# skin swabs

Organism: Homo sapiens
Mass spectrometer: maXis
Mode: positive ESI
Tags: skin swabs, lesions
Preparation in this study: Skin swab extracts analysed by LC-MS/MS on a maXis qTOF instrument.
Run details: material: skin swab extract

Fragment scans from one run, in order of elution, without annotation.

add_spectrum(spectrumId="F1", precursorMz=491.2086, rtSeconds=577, moz=np.array([85.0981,126.8986,228.1192,253.0935,286.0318,286.0746,286.1252,287.0830,288.0729,288.1003,295.0135,373.1897,380.3724,407.2980,420.0464,471.2875,488.3563]), I=np.array([12,3,100,13,6,90,7,11,28,8,3,10,8,4,6,9,9]))

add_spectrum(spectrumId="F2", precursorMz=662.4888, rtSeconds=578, moz=np.array([184.1029,186.9431,206.0004,228.1178,264.0495,281.2426,286.0802,302.1238,337.0817,345.1258,375.2594,376.7313,438.0201,454.0093,455.8717,456.0737,459.0386,495.2580,559.3334,594.5906,601.0158,604.4780,604.5223,605.1427,605.5156,605.5427,660.4485,660.5686]), I=np.array([22,13,19,74,13,21,19,17,16,7,13,13,20,23,11,11,15,14,17,22,18,12,100,4,26,18,10,4]))

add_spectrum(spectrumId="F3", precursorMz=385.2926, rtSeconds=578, moz=np.array([125.0974,228.1214,229.0489,305.1313,321.9378,346.3159,383.2614,383.4371,385.2899]), I=np.array([15,19,5,21,21,15,10,37,100]))

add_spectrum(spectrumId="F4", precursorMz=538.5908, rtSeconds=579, moz=np.array([177.0114,217.0723,228.1187,268.2985,281.2947,282.2746,282.3123,284.2935,284.3296,286.3016,289.1310,296.0052,298.3570,299.3123,299.3473,304.8711,331.1515,335.8427,408.7826,490.8233,499.2728,500.0779,534.8589,535.5654,536.3533,536.5779,536.6062,538.5861]), I=np.array([3,3,13,6,10,13,3,2,6,7,3,3,2,6,5,5,2,2,2,3,2,2,2,4,3,23,29,100]))

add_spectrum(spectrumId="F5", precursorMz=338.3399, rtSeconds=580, moz=np.array([125.1321,177.1614,190.8921,194.1894,226.2310,228.1478,234.2458,257.0902,298.0435,300.0306,303.3144,304.3054,321.3182,338.3364]), I=np.array([9,26,33,25,14,23,6,21,14,17,29,27,20,100]))

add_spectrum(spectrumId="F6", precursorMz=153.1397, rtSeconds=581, moz=np.array([94.8989,133.9288,153.1405]), I=np.array([12,18,100]))

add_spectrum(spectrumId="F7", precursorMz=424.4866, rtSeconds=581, moz=np.array([80.9474,228.1275,229.1264,240.9706,243.9712,270.3169,329.8453,365.9939,407.3439,422.3506,424.4890]), I=np.array([30,24,16,20,26,17,8,14,12,12,100]))

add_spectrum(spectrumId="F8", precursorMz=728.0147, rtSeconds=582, moz=np.array([101.0722,115.1180,116.1183,117.0949,173.1505,193.1425,228.1231,233.1691,286.0685,330.7473,369.2557,371.2319,389.2451,408.7578,429.2675,455.3635,519.9137,520.3010,551.6312,554.8736,561.3820,649.3618,718.5105,725.0356,725.4939,725.5354,726.0381,728.0086]), I=np.array([2,3,2,1,3,1,3,1,1,1,1,2,1,1,2,1,1,1,1,1,2,2,2,4,5,3,4,100]))

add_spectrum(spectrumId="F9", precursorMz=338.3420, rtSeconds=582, moz=np.array([97.0076,151.1159,163.1494,191.1752,206.1464,216.1260,256.1032,260.0483,263.1962,263.8928,296.0489,298.0328,303.2964,321.3208]), I=np.array([55,36,66,37,35,80,50,44,53,67,59,100,36,12]))

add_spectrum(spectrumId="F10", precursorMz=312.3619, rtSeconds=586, moz=np.array([140.0678,184.0970,196.1343,228.1222,229.1199,231.1289,232.0973,247.7181,269.0963,290.9840,310.3322,312.3629]), I=np.array([4,3,5,18,1,3,4,3,3,2,5,100]))

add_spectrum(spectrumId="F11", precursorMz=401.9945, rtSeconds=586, moz=np.array([213.0924,228.1219,255.8437,286.0876,316.7754,342.1090,345.0482,399.3012,400.3186,400.3568]), I=np.array([13,100,5,16,11,6,10,10,12,11]))

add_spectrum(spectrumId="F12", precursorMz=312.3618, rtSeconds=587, moz=np.array([153.1609,181.2096,228.1165,249.1818,250.1383,256.9460,283.0488,310.3333,312.3593]), I=np.array([3,3,13,1,2,2,2,2,100]))

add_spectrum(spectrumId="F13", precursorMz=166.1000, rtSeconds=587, moz=np.array([80.9413,124.0816,124.1033]), I=np.array([100,19,95]))

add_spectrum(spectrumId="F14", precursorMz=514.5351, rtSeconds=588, moz=np.array([198.8723,228.1143,229.1326,281.0763,290.2812,291.2815,297.0624,313.0807,341.9740,350.0221,436.3565,467.9373,472.9563,498.3743,509.9255,512.0327,512.3524,512.5217,512.7558,514.5300]), I=np.array([10,33,12,7,20,9,15,7,15,6,11,6,9,8,3,5,7,8,7,100]))

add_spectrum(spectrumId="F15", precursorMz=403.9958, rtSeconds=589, moz=np.array([172.0888,199.0825,228.1184,228.9792,229.1228,230.1279,232.2690,257.0892,286.0800,302.1482,317.9086,320.1880,369.0738]), I=np.array([4,6,100,3,17,6,3,5,8,8,7,11,3]))

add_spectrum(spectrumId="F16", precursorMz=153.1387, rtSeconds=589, moz=np.array([124.0907,153.1374]), I=np.array([15,100]))

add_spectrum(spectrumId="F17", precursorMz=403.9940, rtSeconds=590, moz=np.array([168.8895,198.8603,226.1062,228.1198,229.0395,229.1189,236.0979,236.9377,251.0520,329.0627,357.1181,360.1186,368.0307]), I=np.array([9,11,7,100,5,30,12,8,10,6,8,13,7]))

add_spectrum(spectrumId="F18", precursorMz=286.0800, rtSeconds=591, moz=np.array([80.9518,90.9751,165.9296,179.1424,189.1150,196.8455,207.9783,226.2188,228.1194,229.1234,229.1472,269.1429,284.3029,284.3261]), I=np.array([5,4,4,7,4,4,6,5,100,17,6,4,8,13]))

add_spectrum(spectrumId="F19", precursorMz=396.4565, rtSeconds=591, moz=np.array([138.9075,178.2018,184.8865,225.0041,228.1246,281.8368,298.3474,317.9910,324.1721,333.1606,353.7775,379.3102,380.3138,394.3062,396.4545]), I=np.array([3,1,3,3,12,2,4,1,3,2,2,2,1,4,100]))

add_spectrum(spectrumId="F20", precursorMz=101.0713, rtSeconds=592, moz=np.array([101.0455,101.0700,101.1074]), I=np.array([6,100,14]))

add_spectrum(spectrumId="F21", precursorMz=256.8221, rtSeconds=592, moz=np.array([80.9458,108.1415,140.0724,140.9056,153.1294,188.0977,188.1216,196.8893,198.8572,201.0794]), I=np.array([40,9,66,47,100,52,61,49,90,82]))

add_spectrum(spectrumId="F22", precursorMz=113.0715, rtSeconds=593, moz=np.array([83.0592,113.0738]), I=np.array([34,100]))

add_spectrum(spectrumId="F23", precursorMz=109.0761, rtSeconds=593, moz=np.array([98.7674,109.0734]), I=np.array([4,100]))

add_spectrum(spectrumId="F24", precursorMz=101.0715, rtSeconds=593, moz=np.array([101.0466,101.0715]), I=np.array([12,100]))

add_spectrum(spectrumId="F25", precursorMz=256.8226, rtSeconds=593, moz=np.array([82.9461,83.0164,111.1442,138.9118,140.9040,179.1752,198.8417,198.8655,200.1191,207.0246,219.0577,255.2552]), I=np.array([28,9,19,34,73,28,25,100,14,24,21,38]))

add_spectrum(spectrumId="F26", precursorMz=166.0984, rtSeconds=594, moz=np.array([80.9493,125.0774,148.0833,166.0979]), I=np.array([52,63,24,100]))

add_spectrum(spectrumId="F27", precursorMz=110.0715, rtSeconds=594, moz=np.array([98.5124,110.0707]), I=np.array([31,100]))

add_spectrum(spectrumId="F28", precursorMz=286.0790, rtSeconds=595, moz=np.array([80.9483,226.1095,226.9501,228.1198,229.1260,263.8822,284.3337,286.0815]), I=np.array([8,9,9,100,19,10,67,22]))

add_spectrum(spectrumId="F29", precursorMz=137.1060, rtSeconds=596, moz=np.array([109.0776,137.1059]), I=np.array([17,100]))

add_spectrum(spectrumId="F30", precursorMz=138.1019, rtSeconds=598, moz=np.array([90.9493,95.9702,98.9585,110.0723,116.9773,121.0785,122.0637,122.0947,126.9642,138.1004]), I=np.array([20,3,9,22,9,18,17,12,11,100]))

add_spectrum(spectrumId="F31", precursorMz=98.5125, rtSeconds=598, moz=np.array([77.9975,78.9961,79.9986,82.9970,83.9971,86.0049,87.0036,88.0032,89.0052]), I=np.array([19,12,8,18,23,9,100,12,14]))

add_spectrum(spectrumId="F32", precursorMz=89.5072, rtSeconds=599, moz=np.array([77.9988,79.0025,81.9360,82.9971,83.9951,86.0058,87.0049,88.0047]), I=np.array([56,4,3,15,3,3,100,20]))

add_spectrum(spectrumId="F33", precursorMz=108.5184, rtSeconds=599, moz=np.array([78.0025,81.9353,82.9932,86.0051,86.0218,87.0040,90.9499,95.0124,98.0157,99.0138,99.9525]), I=np.array([34,14,8,5,31,100,16,18,100,8,23]))

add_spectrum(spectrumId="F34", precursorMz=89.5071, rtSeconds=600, moz=np.array([77.9438,77.9996,78.0558,78.9999,81.9399,82.9981,86.0061,87.0047,88.0006]), I=np.array([2,27,3,3,3,6,6,100,5]))
